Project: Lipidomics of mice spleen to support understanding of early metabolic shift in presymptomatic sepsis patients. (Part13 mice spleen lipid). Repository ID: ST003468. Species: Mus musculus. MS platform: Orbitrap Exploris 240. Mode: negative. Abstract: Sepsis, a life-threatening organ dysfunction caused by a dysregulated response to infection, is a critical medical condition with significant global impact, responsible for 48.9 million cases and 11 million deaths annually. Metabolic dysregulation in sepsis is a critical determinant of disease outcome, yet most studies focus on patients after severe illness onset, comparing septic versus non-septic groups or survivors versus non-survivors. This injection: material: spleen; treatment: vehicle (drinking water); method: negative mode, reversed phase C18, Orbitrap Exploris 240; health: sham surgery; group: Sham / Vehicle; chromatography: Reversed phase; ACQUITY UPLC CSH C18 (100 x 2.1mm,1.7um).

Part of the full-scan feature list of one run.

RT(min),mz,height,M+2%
8.96,1085.128,2.7e6,99
8.97,852.470,1.3e6,16
8.98,722.513,3.1e7,12
8.98,790.500,2.1e6,13
8.99,854.591,2.2e6,17
9.01,775.596,2.7e6,13
9.05,878.591,1.8e6,-
9.05,907.207,1.3e6,-
9.08,817.157,5.1e6,68
9.08,727.107,2.3e6,51
9.09,1025.160,1.3e6,89
9.09,908.208,1.2e6,-
9.13,748.528,8.9e6,13
9.16,778.560,3.9e7,12
9.17,846.547,2.5e6,15
9.17,908.517,1.4e6,16
9.19,206.973,5.1e6,-
9.22,838.559,2.3e6,18
9.40,698.512,1.2e6,-
9.45,804.575,2.3e7,14
9.45,872.562,1.8e6,17
9.52,817.157,4.6e6,64
9.52,961.212,3.1e6,67
9.52,727.107,1.8e6,53
9.52,907.207,1.5e6,78
9.54,980.135,2.2e6,92
9.54,972.106,1.9e6,53
9.54,970.108,1.6e6,-
9.54,990.165,1.2e6,75
9.55,1021.199,1.1e6,75
9.58,750.543,1.3e6,13
9.66,766.539,1.6e6,13
9.68,599.500,1.6e6,10
9.69,582.510,7.9e6,9
9.69,650.497,3.3e6,8
9.69,572.481,2.6e6,30
9.69,788.544,2.5e6,-
9.75,854.591,1.7e7,15
9.75,790.539,9.2e6,13
9.77,922.578,1.4e6,16
9.81,830.591,4.1e6,15
9.81,803.105,3.8e6,67
9.87,880.606,1.4e6,18
10.16,893.155,2.1e6,74
10.16,875.144,1.5e6,76
10.17,965.195,4.0e6,83
10.18,830.591,1.2e7,14
10.18,898.578,1.1e6,16
10.20,716.523,1.8e6,11
10.27,1025.161,2.6e6,95
10.44,817.157,1.3e6,66
10.47,202.079,2.4e6,-
10.49,1095.216,7.3e6,91
10.49,743.139,6.4e6,54
10.49,834.526,2.7e6,-
10.49,1094.241,1.7e6,-
10.49,1032.247,1.2e6,-
10.50,766.539,3.4e7,13
10.50,313.078,1.1e7,-
10.50,1017.222,5.4e6,56
10.50,1016.224,4.4e6,-
10.50,1043.242,2.9e6,-
10.50,1045.241,1.7e6,30
10.50,297.047,1.4e6,-
10.51,1051.249,1.2e6,82
10.52,1025.252,5.1e7,93
10.52,223.028,8.4e6,-
10.52,896.496,1.7e6,-
10.52,224.027,1.2e6,-
10.52,241.056,1.1e6,-
10.53,239.060,1.0e7,-
10.53,1015.224,4.7e6,-
10.53,387.097,3.8e6,-
10.53,1042.242,3.0e6,-
10.53,1044.241,2.7e6,-
10.53,1093.239,1.8e6,-
10.53,315.075,1.6e6,8
10.54,240.059,1.4e6,-
10.55,1116.139,6.4e6,49
10.55,1114.140,5.3e6,-
10.55,1106.110,4.6e6,-
10.55,1124.169,4.2e6,94
10.56,1104.111,3.1e6,-
10.57,742.539,1.6e6,-
10.60,1105.112,2.8e6,-
10.62,1107.110,3.5e6,49
10.62,792.553,2.5e6,14
10.89,764.581,1.9e6,13
10.95,742.539,4.6e6,12
11.02,206.973,3.2e6,2
11.04,750.544,5.7e6,12
11.06,774.544,3.7e6,-
11.10,790.596,2.9e6,13
11.74,700.528,1.4e6,11
11.95,750.544,9.4e6,13
12.08,776.559,1.3e6,-
12.08,1012.201,1.3e6,-
12.11,1013.199,1.2e6,-
12.12,1011.200,1.4e6,-
12.17,806.591,1.9e6,14
12.55,855.659,2.8e6,15
12.56,1035.230,2.8e6,77
12.56,1046.124,2.4e6,60
12.56,832.606,2.0e6,15
12.56,1044.126,1.9e6,-
12.56,1054.155,1.4e6,105
12.79,1011.200,2.3e6,91
12.79,1079.187,1.7e6,98
12.79,1003.170,1.2e6,52
12.82,794.570,3.6e6,14
12.83,1102.087,1.3e6,50
13.06,1079.188,1.4e6,106
13.06,1100.089,1.3e6,105
13.06,1028.190,1.2e6,99
13.06,1003.170,1.2e6,40
13.07,965.195,3.9e6,89
13.07,875.144,1.5e6,78
13.16,1180.125,3.8e6,63
13.16,1190.158,2.9e6,56
13.16,1189.160,2.1e6,-
13.16,1178.124,2.0e6,-
13.16,593.122,1.2e6,38
13.18,1117.268,3.9e6,66
13.18,1167.258,2.1e6,-
13.19,1099.271,1.2e8,101
13.19,239.060,3.7e7,-
13.19,223.028,3.0e7,-
13.19,313.078,1.3e7,14
13.19,1091.241,9.9e6,54
13.19,1089.242,7.5e6,-
13.19,202.079,6.4e6,-
13.19,387.097,5.9e6,15
13.19,1169.237,5.6e6,91
13.19,1071.167,5.6e6,87
13.19,240.058,5.0e6,-
13.19,224.027,4.1e6,-
13.19,241.056,4.0e6,-
13.19,1115.210,3.1e6,84
13.19,1116.265,3.1e6,-
13.19,1168.258,2.6e6,-
13.19,225.025,2.5e6,-
13.19,203.087,2.2e6,-
13.19,297.047,2.1e6,-
13.19,1126.269,1.6e6,56
13.19,1125.267,1.3e6,-
13.19,800.625,1.3e6,-
13.20,1029.156,3.0e6,27
13.20,894.156,1.4e6,50
13.20,1198.188,1.4e6,75
13.21,965.194,2.3e7,87
13.21,875.144,9.1e6,74
13.21,744.554,8.0e6,14
13.21,803.104,1.8e6,80
13.21,893.155,1.4e6,-
13.22,1188.159,1.9e6,-
13.27,1011.200,3.5e6,93
13.27,778.575,1.6e6,14
13.27,1086.129,1.3e6,-
13.27,1085.127,1.2e6,-
13.30,965.195,1.5e7,88
13.30,875.144,5.1e6,83
13.30,1079.188,2.5e6,80
13.30,1003.170,2.0e6,48
13.30,1002.172,1.7e6,-
13.30,1001.171,1.6e6,-
13.30,1030.186,1.3e6,31
13.31,852.656,2.2e6,17
13.31,206.973,1.3e6,-
13.40,1014.199,4.9e6,-
13.40,1230.204,1.4e6,-
13.40,1088.156,1.2e6,93
13.41,1025.162,2.5e7,93
13.41,778.575,8.1e6,16
13.41,1139.154,3.0e6,99
13.41,802.575,1.6e6,25
13.41,1063.137,1.5e6,53
13.41,846.562,1.4e6,-
13.41,935.111,1.2e6,73
13.42,1061.138,1.2e6,-
13.43,951.233,4.4e6,-
13.43,952.234,4.3e6,46
13.45,1011.200,8.2e6,87
13.48,1079.187,5.6e6,93
13.48,1001.171,4.4e6,-
13.48,1028.183,2.7e6,98
13.48,1092.058,1.5e6,57
13.50,965.195,2.9e7,82
13.50,875.144,1.0e7,76
13.50,1003.169,4.9e6,48
13.50,1102.087,2.5e6,48
13.50,1100.088,2.2e6,-
13.50,1090.059,1.2e6,-
13.52,780.590,1.8e6,16
13.53,951.233,2.7e7,79
13.53,1019.220,5.3e6,88
13.53,943.203,4.2e6,42
13.53,905.228,2.0e6,77
13.53,743.138,1.4e6,-
13.54,941.204,3.6e6,-
13.54,815.178,2.3e6,67
